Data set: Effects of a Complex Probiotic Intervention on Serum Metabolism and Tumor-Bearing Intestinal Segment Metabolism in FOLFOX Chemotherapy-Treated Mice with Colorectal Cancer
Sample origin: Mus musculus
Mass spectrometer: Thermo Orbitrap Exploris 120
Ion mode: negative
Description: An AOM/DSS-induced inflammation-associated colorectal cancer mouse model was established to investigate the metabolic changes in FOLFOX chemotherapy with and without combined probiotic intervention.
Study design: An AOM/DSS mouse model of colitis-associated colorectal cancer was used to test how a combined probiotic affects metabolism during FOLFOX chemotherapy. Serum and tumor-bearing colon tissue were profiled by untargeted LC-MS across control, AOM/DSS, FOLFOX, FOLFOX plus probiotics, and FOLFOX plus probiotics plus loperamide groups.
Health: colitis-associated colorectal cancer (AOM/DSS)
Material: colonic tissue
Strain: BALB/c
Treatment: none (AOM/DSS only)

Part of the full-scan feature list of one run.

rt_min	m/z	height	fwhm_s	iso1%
5.15	426.893	1.2e5	31	-
5.15	378.962	1.2e5	33	-
5.15	390.867	1.1e5	18	-
5.15	294.879	1.1e5	16	-
5.15	253.923	1.0e5	18	-
5.15	408.878	8.9e4	18	-
5.15	428.835	8.6e4	17	41
5.15	236.910	8.5e4	27	-
5.15	239.870	7.4e4	24	-
5.15	352.966	7.2e4	23	-
5.16	289.948	7.1e5	75	-
5.16	82.954	6.8e5	43	-
5.16	273.882	6.6e5	22	-
5.16	350.859	6.1e5	22	25
5.16	365.929	4.6e5	32	-
5.16	196.903	3.8e5	24	-
5.16	310.854	3.8e5	31	-
5.16	390.831	2.6e5	19	21
5.16	311.855	2.4e5	32	-
5.16	390.980	2.4e5	33	17
5.16	284.918	1.9e5	20	-
5.16	240.870	1.9e5	34	-
5.16	387.832	1.8e5	19	-
5.16	384.833	1.6e5	18	-
5.16	238.869	1.4e5	33	-
5.16	389.832	1.3e5	19	-
5.16	386.831	1.2e5	16	-
5.16	175.946	1.0e5	36	-
5.16	380.867	7.9e4	31	-
5.16	242.872	7.5e4	33	-
5.17	444.903	4.3e5	22	26
5.17	181.947	3.7e5	56	-
5.17	84.951	2.3e5	42	-
5.17	388.831	2.1e5	16	-
5.17	301.905	1.6e5	39	-
5.17	294.905	1.5e5	35	-
5.17	263.951	1.4e5	28	-
5.17	256.918	1.4e5	42	-
5.17	443.906	1.1e5	16	-
5.17	522.881	9.0e4	18	43
5.17	354.871	8.7e4	13	-
5.17	236.986	8.2e4	21	-
5.17	339.199	7.9e4	23	-
5.17	278.920	7.8e4	18	-
5.17	276.949	7.2e4	38	-
5.18	298.930	3.5e5	47	-
5.18	418.903	2.2e5	40	25
5.18	200.943	2.2e5	34	-
5.18	254.883	2.1e5	10	-
5.18	332.860	1.0e5	15	-
5.18	396.908	9.3e4	29	-
5.18	198.983	7.5e4	37	-
5.18	236.869	7.2e4	28	-
5.18	372.882	6.8e4	24	-
5.18	314.964	6.8e4	23	-
5.20	311.168	2.4e5	31	20
5.20	282.957	2.3e5	35	-
5.20	317.879	7.2e4	38	-
5.20	458.845	6.9e4	15	-
5.21	247.989	3.6e5	27	-
5.21	227.004	2.7e5	36	-
5.21	260.975	1.9e5	59	-
5.21	499.148	1.6e5	25	30
5.21	260.909	1.4e5	26	-
5.21	297.152	1.2e5	18	-
5.21	259.923	9.8e4	20	-
5.21	485.133	9.6e4	19	-
5.21	364.960	8.4e4	22	-
5.21	285.931	8.3e4	20	-
5.21	480.827	7.3e4	18	-
5.21	348.934	7.2e4	17	-
5.22	208.934	1.5e5	19	-
5.22	380.933	1.3e5	31	-
5.22	174.954	1.0e5	21	-
5.22	326.187	9.2e4	18	-
5.22	227.101	8.4e4	16	-
5.22	233.923	7.2e4	21	-
5.22	167.983	6.9e4	32	-
5.23	232.978	2.5e5	22	-
5.23	292.891	8.7e4	21	-
5.23	244.960	7.8e4	22	-
5.23	252.883	7.5e4	22	-
5.25	166.983	6.0e5	37	-
5.25	236.952	3.1e5	35	-
5.25	173.957	1.6e5	22	15
5.25	155.946	1.0e5	20	-
5.25	338.897	8.6e4	21	-
5.26	232.924	3.8e5	22	-
5.26	335.901	1.1e5	23	-
5.26	258.081	7.8e4	22	-
5.27	196.994	2.1e5	26	-
5.27	334.895	1.0e5	43	-
5.27	337.897	9.2e4	25	-
5.30	237.950	1.7e5	24	-
5.30	387.025	7.4e4	20	-
5.30	310.901	7.1e4	20	-
5.31	278.000	1.6e5	24	-
5.31	315.926	1.1e5	18	-
5.31	391.907	8.4e4	16	-
5.32	313.930	7.9e5	19	-
5.32	314.928	2.1e5	26	-
5.32	283.028	1.6e5	42	-
5.32	381.006	8.3e4	21	-
5.34	336.898	4.1e5	26	-
5.34	299.005	1.2e5	50	-
5.35	305.022	1.4e5	20	-
5.35	300.967	1.2e5	32	-
5.35	365.030	7.5e4	32	-
5.36	258.921	2.1e5	34	-
5.36	223.019	2.0e5	24	-
5.36	278.928	1.7e5	36	-
5.38	538.860	7.6e4	27	-
5.39	360.932	9.6e4	35	-
5.40	380.903	8.8e4	34	-
5.42	277.930	1.1e5	34	-
5.42	434.874	8.9e4	26	-
5.42	500.903	8.0e4	25	34
5.43	356.897	1.2e5	39	-
5.43	516.877	9.5e4	27	26
5.44	263.012	6.9e4	29	-
5.46	276.931	6.3e5	35	-
5.46	275.934	1.7e5	34	-
5.48	344.957	1.2e5	28	-
5.51	114.936	1.1e5	41	-
5.54	519.851	6.7e4	31	-
5.74	112.955	7.0e4	15	-
